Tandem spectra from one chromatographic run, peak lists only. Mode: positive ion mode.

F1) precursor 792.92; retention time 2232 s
169.0260/100
175.1329/85
176.1365/6
177.1123/34
185.1901/17
187.0365/25
213.0521/38
227.2012/6
229.2159/17
231.0628/45
233.1749/34
257.0779/24
275.0880/6
285.0101/16
291.2155/12
299.0614/29
300.0608/11
301.0577/6
301.1040/13
307.2622/17
313.2720/14
327.1940/6
355.0688/17
363.9401/13
371.2195/24
372.2239/6
503.2982/11
790.5396/12

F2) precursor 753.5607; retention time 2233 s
157.1225/35
159.1380/11
175.1330/100
176.1361/8
227.2002/8
233.1748/51
283.2629/34
285.0089/19
291.2162/13
299.0614/55
300.0614/13
307.2626/10
309.2785/33
313.2742/14
355.0696/20
356.0718/9
367.1133/10
367.2681/8
428.3889/11
445.3157/19
447.2923/8
455.3984/8
505.3345/9
516.2844/10
517.2814/13
519.2823/8
621.4168/8
679.4637/9

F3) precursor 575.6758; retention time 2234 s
159.1381/7
173.1177/3
175.1329/100
176.1363/12
228.9788/9
233.1745/44
234.1782/4
251.1849/4
285.0110/4
291.2162/10
299.0608/16
307.2625/4
309.2258/3
310.1935/3
311.2942/4
355.0684/3
357.2592/4
367.2678/4
385.2384/3
403.2510/11
444.2537/31
445.2564/4
457.2608/27
458.2632/4
470.2665/9
498.2636/3
516.2866/4
517.2827/7

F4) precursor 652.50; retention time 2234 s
175.1332/4
283.2628/27
284.2660/4
299.0616/5
309.2784/100
310.2818/24
311.2850/2
320.2555/4
355.0696/2
393.0866/3
525.1798/12
581.2426/24
637.3066/2

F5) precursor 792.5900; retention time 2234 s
169.0262/100
175.1330/92
176.1363/6
177.1122/42
185.1898/20
187.0365/31
191.0916/5
213.0522/33
229.2159/23
231.0631/48
233.1746/54
257.0784/26
275.0894/13
285.0100/21
291.2154/7
299.0619/35
300.0629/7
301.1029/7
307.2632/6
313.2739/23
327.1930/15
355.0697/23
356.0711/6
363.9405/16
371.2195/28
409.3463/7
503.2975/13
790.5380/34

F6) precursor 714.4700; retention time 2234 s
157.1225/9
175.1330/20
212.0492/9
226.0651/15
227.2004/37
233.1743/10
240.0805/19
254.0967/17
268.1118/13
283.2630/38
284.2665/8
285.0087/11
299.0616/32
300.0613/9
308.1414/19
310.1587/76
311.1641/34
312.1702/7
313.2734/100
314.2766/23
329.1772/91
330.1803/25
347.1880/38
348.1904/9
355.0706/10
385.2011/10
402.2046/10
403.2131/12

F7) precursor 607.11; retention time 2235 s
133.0860/6
174.9923/3
175.1329/3
283.2629/90
299.0621/2
309.2786/100
310.2820/16

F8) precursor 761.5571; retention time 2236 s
157.1224/38
159.1376/6
173.1171/5
175.1328/100
176.1356/5
227.2009/26
228.2043/5
233.1747/38
281.0504/4
285.0094/15
299.0609/38
300.0616/11
307.2633/6
309.2255/5
313.2734/31
328.1795/25
329.1784/16
346.1910/15
347.1888/5
355.0696/16
381.3496/5
399.3609/7
400.3654/18
401.3683/5
403.2147/6
405.2139/4
428.3870/16
429.3926/29

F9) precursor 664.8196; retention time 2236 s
157.1224/25
175.1330/42
233.1743/16
239.2370/20
282.2788/14
283.2620/30
285.0095/27
299.0616/64
300.0621/14
307.2628/17
309.2792/14
313.2735/95
314.2769/58
315.2799/14
323.0869/12
328.1805/19
329.1777/21
354.2088/100
355.0695/21
355.2123/23
359.0280/26
401.2874/24
402.2170/24
403.2156/13
405.2143/26
407.2103/12
592.4391/59
593.4418/28

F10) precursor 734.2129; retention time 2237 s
157.1224/29
159.1383/7
173.0592/7
175.1330/71
176.1364/8
177.1124/8
184.0733/6
227.2007/8
233.1745/31
239.2371/6
259.1687/5
281.0496/7
283.0310/6
285.0090/32
286.0098/9
287.0069/6
291.2166/8
299.0615/100
300.0621/26
301.0594/14
307.2627/19
313.2733/27
314.2762/6
355.0694/32
356.0698/12
357.0666/9
359.0274/6
455.3992/75

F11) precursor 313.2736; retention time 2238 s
55.0552/7
57.0344/38
57.0707/96
58.0741/4
67.0550/17
69.0706/19
71.0863/100
72.0897/4
81.0705/25
83.0862/31
85.1017/60
86.1052/3
89.0603/10
93.0702/3
95.0861/55
96.0893/4
97.1019/17
98.9992/2
99.1174/3
103.0758/8
109.1016/23
111.1172/2
121.1012/3
123.1169/11
135.1171/3
208.1435/2
257.2467/7
313.2733/21

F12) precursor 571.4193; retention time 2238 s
158.1254/2
159.1378/6
169.0255/14
173.1170/4
175.1330/100
176.1361/8
177.0540/5
177.1121/13
185.1530/4
213.9027/3
227.2002/36
228.2025/4
233.1746/40
251.1871/4
275.0889/4
285.0093/4
291.2172/4
299.0602/19
300.0610/6
311.2940/4
313.2734/12
367.2662/4
415.2461/7
419.1164/21
475.1458/6
569.3233/5
569.4014/32

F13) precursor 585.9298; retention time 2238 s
175.1331/15
227.2005/14
228.2039/4
233.1746/6
256.2634/100
257.2668/21
283.2627/6
284.2665/9
285.2690/3
299.0628/3
304.2613/4
313.2739/4

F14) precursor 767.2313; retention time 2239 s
171.1380/79
172.1413/8
175.1328/18
199.1692/6
227.2004/100
228.2038/16
233.1748/9
291.2159/3
299.0615/4
748.6318/4

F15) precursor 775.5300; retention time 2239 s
169.0258/35
175.1329/100
176.1364/15
177.1123/13
213.0523/9
233.1747/57
285.0096/18
291.2162/11
299.0612/61
300.0616/15
301.0586/10
307.2623/14
310.1598/10
311.2934/11
313.2733/89
314.2766/21
328.1789/11
329.1774/18
355.0695/21
389.2502/10
397.3445/8
428.3878/12
447.2893/13
505.3351/12
563.3739/11
621.4185/13
679.4614/17
737.5017/18

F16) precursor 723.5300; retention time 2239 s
157.1224/18
175.1330/42
177.1123/9
199.1691/18
233.1747/15
251.1588/11
282.2790/9
285.0093/23
299.0615/60
300.0625/16
301.0591/11
307.2628/15
309.2786/100
310.2822/24
313.2734/25
319.1690/11
355.0695/26
356.3166/12
393.2058/16
393.2966/10
395.2047/9
484.4731/24
528.4983/15
592.4409/10
660.5772/15
704.6035/57
705.6063/31
706.6105/9

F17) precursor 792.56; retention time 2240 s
169.0261/80
175.1330/100
177.1124/26
185.1901/15
187.0365/17
191.0909/6
213.0519/32
229.2162/14
231.0626/25
233.1752/61
257.0776/18
275.0881/15
285.0070/8
291.2157/8
299.0612/23
301.1028/8
309.2271/6
313.2745/29
319.1163/7
327.1935/6
355.0697/22
363.9402/8
371.2196/6
409.3422/6
459.2705/6
505.3338/6
563.3760/6
790.5394/20

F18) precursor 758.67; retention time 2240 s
175.1332/6
227.2002/9
233.1737/3
255.2105/4
283.2632/7
285.0088/4
299.0612/7
307.1094/6
310.1690/6
313.2732/20
314.2766/3
328.1799/20
346.1909/10
355.0693/4
363.1720/11
364.1734/4
379.3356/5
381.3512/27
382.3544/9
384.2072/4
397.3462/6
399.3619/68
400.3657/21
402.2174/5
427.3038/10
428.3885/100
429.3917/35
430.3956/5

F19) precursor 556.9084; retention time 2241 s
157.1225/31
160.0605/26
169.0265/30
175.1329/100
176.1358/8
177.1122/12
223.0638/33
224.0643/18
225.0422/17
225.0612/12
227.2005/20
233.1746/36
256.2633/8
275.0888/12
285.0090/39
286.0093/31
287.0068/21
291.2161/7
299.0606/59
300.0626/29
301.0588/29
307.2629/7
311.2947/7
313.2720/23
355.0710/41
356.0702/62
357.0680/51
358.0668/17

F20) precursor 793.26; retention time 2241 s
169.0260/71
171.0653/5
175.1329/100
176.1362/8
177.1121/24
185.1900/14
187.0368/19
213.0516/26
229.2157/14
231.0627/16
233.1745/46
234.1776/5
251.1858/10
257.0784/17
275.0887/12
285.0092/10
291.2162/13
299.0611/14
301.1030/8
313.2733/24
327.1921/9
355.0675/16
367.2686/8
415.2436/5
447.2901/5
621.4152/8
679.4613/8
737.5041/5

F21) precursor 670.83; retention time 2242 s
149.0234/17
157.1223/9
175.1330/21
177.1122/3
207.0714/5
223.1541/9
227.2005/76
233.1748/9
239.2371/3
264.0651/4
282.2798/5
283.2629/100
284.2663/23
285.0090/11
286.0098/4
299.0615/23
300.0626/6
301.0595/5
307.2627/5
313.2733/12
339.2862/8
355.0689/11
356.0692/4
359.0276/5
362.1384/3
371.2642/25
372.2676/6
429.2334/11

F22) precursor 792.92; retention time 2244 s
169.0262/62
171.0648/7
175.1329/100
176.1369/6
177.1127/24
185.1902/7
187.0367/15
191.0919/12
213.0522/20
229.2159/14
231.0627/18
233.1744/55
234.1788/5
251.1844/5
257.0783/17
275.0885/7
285.0109/7
291.2163/15
299.0609/18
301.1053/6
309.2263/5
313.2733/31
314.2776/8
355.0695/8
415.2445/12
621.4185/6
679.4721/5
790.5405/14

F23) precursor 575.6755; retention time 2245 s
159.1391/6
171.1375/2
173.1175/3
175.1330/100
176.1369/8
193.1436/2
215.1647/3
227.2003/8
233.1745/48
234.1781/5
245.0786/4
251.1851/4
285.0083/4
291.2159/8
299.0612/19
300.0619/3
301.0597/3
307.2637/5
309.2261/4
309.2779/2
313.2736/17
314.2760/2
318.9195/13
357.2612/3
367.2685/3
425.3135/3
444.2531/2
469.1714/3

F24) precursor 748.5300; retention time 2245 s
157.1224/37
159.1380/10
169.0261/58
175.1330/100
177.1123/24
181.9547/18
185.1902/11
187.0367/23
213.0525/20
227.2004/14
229.2161/14
231.0628/21
233.1746/42
251.1588/53
257.0784/14
285.0092/25
299.0615/54
300.0622/18
301.0586/10
307.2629/20
313.2733/36
327.1933/15
355.0699/28
356.0703/11
363.9408/10
371.2195/12
416.2970/27
416.7989/13

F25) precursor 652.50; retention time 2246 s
283.2628/4
299.0617/4
309.2785/100
310.2818/24
311.2852/3
320.2556/3
525.1802/6
581.2429/11

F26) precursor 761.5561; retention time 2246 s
157.1224/27
175.1330/77
191.9823/19
227.2005/37
233.1741/24
285.0094/19
299.0616/53
300.0628/16
310.1701/25
311.1672/12
313.2735/100
314.2764/23
328.1804/96
329.1791/61
346.1908/52
347.1913/25
355.0697/17
382.3540/17
384.2061/12
385.2047/15
399.3623/24
400.3641/36
402.2158/28
403.2159/23
405.2153/16
428.3884/31
429.3915/55
430.3944/14

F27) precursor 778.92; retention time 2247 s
169.0260/6
173.1172/6
175.1330/100
176.1365/9
208.9723/9
211.9699/17
233.1747/45
251.1839/6
285.0096/16
291.2165/11
299.0618/45
300.0625/12
301.0589/7
307.2624/6
313.2735/35
314.2769/10
328.1803/10
329.1783/11
332.1268/6
355.0697/19
356.0723/7
359.0274/7
367.2677/6
447.2906/5
505.3359/7
621.4139/7
679.4614/8
737.5003/7

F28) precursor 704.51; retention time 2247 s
157.1224/12
169.0260/32
175.1331/25
177.1121/15
187.0367/17
227.2007/13
239.2367/22
285.0098/34
299.0615/61
300.0617/20
301.0595/11
307.2629/17
313.2735/100
314.2774/22
327.1917/13
335.2168/16
355.0698/43
356.0707/15
356.3158/16
359.0280/19
363.2485/13
373.2531/72
376.2809/57
376.3198/38
391.2638/12
573.4679/32
574.4702/11
702.4841/22

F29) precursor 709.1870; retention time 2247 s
157.1223/31
175.1331/75
233.1743/30
283.2629/100
285.0091/35
299.0616/69
300.0621/19
307.2631/20
309.2787/96
310.2816/17
313.2733/60
314.2768/16
323.0865/30
353.2657/30
354.2083/32
355.0698/34
356.0705/18
376.2776/16
381.1128/15
381.3509/17
399.3618/52
401.2870/54
416.2225/25
428.3885/67
429.3922/22
592.4393/41
691.5301/52
692.5316/23

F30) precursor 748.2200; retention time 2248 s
157.1223/40
169.0260/78
175.1329/100
176.1366/12
177.1120/25
181.9553/17
185.1900/14
187.0367/30
213.0521/25
227.2003/13
229.2167/16
231.0627/38
233.1748/43
251.1589/62
257.0780/18
285.0104/28
299.0614/59
300.0620/16
307.2621/14
313.2051/15
313.2738/41
327.1917/15
331.2139/15
355.0703/29
356.0691/12
371.2185/17
416.2956/35
416.7976/18

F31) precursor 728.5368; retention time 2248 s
157.1224/14
159.1379/3
175.1330/35
177.1124/4
227.2005/8
233.1747/14
283.2629/100
284.2663/23
285.0092/11
299.0616/24
300.0623/7
301.0598/5
307.2634/9
308.1430/6
311.2939/5
313.2735/15
314.2771/4
324.1374/7
325.1447/8
326.1521/5
343.1560/14
355.0691/12
356.0688/4
359.0289/6
396.3078/7
516.2855/5
517.2851/4
728.5298/4

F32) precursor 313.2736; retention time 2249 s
50.0512/3
57.0343/37
57.0707/100
58.0740/4
67.0550/15
69.0705/22
71.0863/93
72.0895/3
81.0705/32
82.0740/4
83.0861/24
85.1018/54
86.1053/3
87.9564/3
89.0600/6
95.0861/46
96.0895/3
97.1017/15
103.0757/6
109.1017/23
111.1167/5
123.1169/4
313.2732/18

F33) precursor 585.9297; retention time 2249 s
175.1331/8
227.2005/11
228.2040/2
233.1748/3
256.2633/100
257.2668/18
283.2628/5
284.2660/7
285.2688/4
313.2745/3

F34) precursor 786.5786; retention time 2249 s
171.1380/80
172.1414/14
175.1330/21
176.1365/2
199.1691/11
227.2005/100
228.2040/23
229.2064/3
233.1746/11
285.0092/2
299.0614/3
313.2730/5
455.4016/4

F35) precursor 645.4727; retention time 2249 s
137.1329/2
149.0236/4
157.1223/5
175.1326/9
239.2368/12
245.2258/2
257.2472/9
285.0094/7
299.0616/19
300.0623/5
307.2620/4
313.2735/100
314.2768/29
315.2783/4
355.0693/7

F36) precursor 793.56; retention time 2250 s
169.0260/59
173.1175/5
175.1329/100
176.1363/5
177.1122/20
185.1901/6
187.0362/6
191.0915/7
213.0522/16
227.2004/5
229.2159/13
231.0628/17
233.1745/50
234.1784/5
257.0780/13
275.0884/17
285.0092/14
291.2165/6
299.0621/23
307.2622/11
313.2730/29
355.0671/7
363.9389/13
371.2173/7
415.2440/6
447.2904/5
563.3706/6
621.4176/6

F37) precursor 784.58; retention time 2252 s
171.1380/80
172.1413/8
175.1331/11
199.1693/11
200.1727/2
227.2006/100
228.2040/16
233.1746/5
299.0611/3

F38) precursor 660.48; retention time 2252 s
137.1325/4
151.1481/2
221.2266/3
239.2369/22
240.2405/3
257.2473/12
313.2735/100
314.2767/17

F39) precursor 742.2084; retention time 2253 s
157.1224/6
171.1380/11
175.1330/13
199.1694/100
200.1727/18
227.2004/18
228.2040/3
233.1750/5
283.2628/2
285.0096/7
299.0616/15
300.0623/4
301.0610/3
301.1410/5
307.2625/3
309.2788/10
310.2820/4
313.2736/7
355.0697/7
356.0698/3
359.0280/3
413.2661/19
414.2691/4

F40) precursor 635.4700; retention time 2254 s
133.0858/5
175.1335/4
233.1746/2
285.0093/3
299.0620/4
304.2609/11
305.2642/2
309.2785/100
310.2818/23
311.2846/3
313.2735/3
337.0238/4
353.2660/36
354.2684/8
355.0700/2
393.0863/4
469.1198/3
502.4252/9
503.4276/3
525.1797/10
581.2429/10

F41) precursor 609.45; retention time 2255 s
133.0862/5
157.1224/4
171.1379/2
174.9922/3
175.1331/11
227.2005/9
233.1743/4
239.0951/3
245.2261/2
283.2629/27
284.2666/5
285.0092/6
299.0616/5
309.2787/100
310.2820/27
311.2856/4
353.2662/4
355.0702/6

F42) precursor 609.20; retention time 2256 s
133.0861/5
157.1224/4
171.1377/2
174.9923/2
175.1331/9
227.2006/7
233.1744/3
283.2630/16
284.2664/4
285.0094/4
299.0619/4
309.2786/100
310.2820/24
311.2852/3
353.2668/3
355.0691/3

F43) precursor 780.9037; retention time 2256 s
171.1391/3
173.1178/6
175.1331/100
176.1363/13
211.9699/22
213.9659/14
227.2009/3
233.1745/38
234.1793/4
238.9290/3
251.1840/4
285.0097/27
286.0114/6
291.2159/4
299.0619/51
300.0612/15
301.0589/4
307.2611/6
308.2664/4
309.2267/4
309.2787/6
313.2724/31
314.2764/6
332.1285/4
355.0685/24
356.0695/6
357.0665/4
359.0308/4

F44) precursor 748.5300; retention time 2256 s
157.1225/21
169.0260/100
175.1328/64
177.1118/38
185.1901/25
187.0372/32
213.0523/35
227.2003/13
229.2166/28
231.0629/41
233.1746/33
251.1589/31
257.0784/19
275.0887/16
285.0097/26
299.0615/48
300.0616/17
307.2619/14
313.2730/39
327.1933/18
355.0714/31
359.0276/14
363.9399/15
371.2221/24
415.2439/14
416.2979/26
416.7987/8
459.2726/14

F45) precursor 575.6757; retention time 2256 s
159.1380/10
175.1331/100
176.1360/10
177.1124/3
227.2004/18
233.1747/50
234.1785/3
245.0777/13
251.1850/4
285.0093/9
291.2164/7
296.2940/34
299.0611/26
300.0617/4
307.2639/12
309.2265/4
309.2777/8
313.2338/24
313.2730/19
318.9203/17
355.0695/9
357.2613/19
393.2017/8
437.2288/7
444.2540/10
457.2610/4
475.1944/7
514.4247/4

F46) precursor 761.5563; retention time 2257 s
157.1224/28
175.1330/64
191.9827/18
227.2007/52
233.1752/22
285.0097/24
299.0616/57
300.0632/17
301.0598/9
307.2639/14
310.1693/31
311.1688/14
311.2944/13
313.2736/100
314.2770/23
328.1804/94
329.1792/57
330.1811/10
346.1904/41
347.1898/27
355.0697/33
384.2057/15
385.2050/13
400.3661/12
402.2167/25
403.2144/21
405.2144/16
429.3927/15

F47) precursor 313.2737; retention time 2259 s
55.0553/3
57.0344/38
57.0708/100
58.0741/3
67.0549/14
69.0708/27
71.0863/90
72.0897/3
81.0705/33
83.0863/29
84.0894/3
85.1018/59
89.0601/3
92.0437/7
95.0861/52
97.1017/19
103.0760/3
109.1013/24
123.1171/5
150.1735/3
313.2729/20

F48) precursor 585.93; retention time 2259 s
175.1329/11
227.2006/12
228.2037/3
233.1741/5
256.2633/100
257.2666/16
283.2633/16
284.2664/19
285.2693/6
304.2603/3
313.2737/4

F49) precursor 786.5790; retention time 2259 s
171.1380/74
172.1412/11
175.1328/32
199.1692/13
227.2005/100
228.2040/21
229.2065/3
233.1748/16
291.2162/3
299.0617/5
309.2780/3
310.1590/5
313.2735/6
355.0687/4

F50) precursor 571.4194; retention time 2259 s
158.1261/5
169.0259/38
175.1329/100
176.1360/7
177.0548/20
177.1118/17
187.0366/7
213.0525/5
227.2003/66
228.2039/5
231.0631/26
233.1752/31
256.2599/5
261.2219/15
275.0889/23
285.0092/7
291.2163/6
299.0625/33
300.0617/8
307.2666/6
313.2739/27
353.2662/5
371.2177/8
415.2443/20
419.1172/20
475.1419/7
555.4042/5
569.4002/34

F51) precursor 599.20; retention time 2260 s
125.0005/5
133.0858/16
157.1224/46
158.1259/4
159.1382/3
169.0258/5
175.1329/100
176.1366/9
177.1119/3
227.2014/5
233.1747/36
234.1781/5
251.1842/4
255.2323/4
267.1204/3
270.2787/21
283.2626/10
284.2675/5
285.0086/6
291.2166/4
299.0620/19
300.0617/5
301.0600/3
313.2727/9
320.2564/12
355.0698/3
356.0718/3
447.2916/3

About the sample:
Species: Theonella swinhoei
Acquired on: Q Exactive
Preparation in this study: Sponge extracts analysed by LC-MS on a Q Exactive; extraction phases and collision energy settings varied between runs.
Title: Theonella swinhoei (white chemotype)
